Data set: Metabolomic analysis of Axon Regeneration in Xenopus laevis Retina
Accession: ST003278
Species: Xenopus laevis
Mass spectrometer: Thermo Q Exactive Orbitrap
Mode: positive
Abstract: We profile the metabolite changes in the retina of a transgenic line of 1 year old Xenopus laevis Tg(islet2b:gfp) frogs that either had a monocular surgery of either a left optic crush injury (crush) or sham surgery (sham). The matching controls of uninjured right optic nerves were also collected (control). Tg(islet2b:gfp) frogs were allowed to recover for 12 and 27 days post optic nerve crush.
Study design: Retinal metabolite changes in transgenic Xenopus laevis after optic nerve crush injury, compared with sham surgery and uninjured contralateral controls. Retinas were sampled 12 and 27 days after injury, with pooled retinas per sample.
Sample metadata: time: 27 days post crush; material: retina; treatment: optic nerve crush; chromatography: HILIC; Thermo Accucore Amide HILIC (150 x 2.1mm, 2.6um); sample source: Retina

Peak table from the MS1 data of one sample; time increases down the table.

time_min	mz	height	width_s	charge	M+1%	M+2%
1.34	186.1848	5.4e5	9	-	-	-
1.34	703.3777	5.3e5	4	-	-	-
1.34	669.4167	5.3e5	6	-	-	-
1.34	158.1536	5.3e5	4	-	-	-
1.34	516.3880	5.2e5	4	1	30	-
1.34	127.1228	5.2e5	4	-	-	-
1.34	763.3767	5.1e5	5	-	-	-
1.34	94.0654	5.1e5	4	-	-	-
1.34	479.0941	5.0e5	5	-	-	-
1.34	434.2657	4.9e5	4	-	-	-
1.34	193.1808	4.9e5	13	-	-	-
1.34	525.2866	4.9e5	5	-	-	-
1.34	97.0763	4.8e5	4	-	-	-
1.34	541.2603	4.7e5	5	-	-	-
1.34	495.0888	4.7e5	4	-	-	-
1.34	560.4139	4.7e5	4	1	31	-
1.34	144.1380	4.6e5	13	-	-	-
1.34	71.0735	4.6e5	9	-	-	-
1.34	271.2736	4.5e5	4	-	-	-
1.34	400.3043	4.5e5	4	-	-	-
1.34	433.2822	4.5e5	4	-	-	-
1.34	752.5130	4.3e5	4	1	65	-
1.34	129.1385	4.3e5	4	-	-	-
1.34	465.2602	4.3e5	4	-	-	-
1.34	228.2317	4.3e5	4	-	-	-
1.34	550.3491	4.0e5	4	-	-	-
1.34	336.2733	4.0e5	4	-	-	-
1.34	299.3049	3.9e5	4	-	-	-
1.34	296.2424	3.7e5	4	-	-	-
1.34	387.0858	3.7e5	5	-	-	-
1.34	545.2442	3.5e5	4	-	-	-
1.34	340.3564	3.5e5	8	-	-	-
1.34	303.2866	3.5e5	9	-	-	-
1.34	251.1846	3.5e5	4	-	-	-
1.34	370.3670	3.4e5	9	-	-	-
1.34	195.1223	3.4e5	4	-	-	-
1.34	285.2893	3.4e5	4	-	-	-
1.34	255.1560	3.3e5	7	-	-	-
1.34	564.3575	3.3e5	4	-	-	-
1.34	439.2206	3.1e5	4	-	-	-
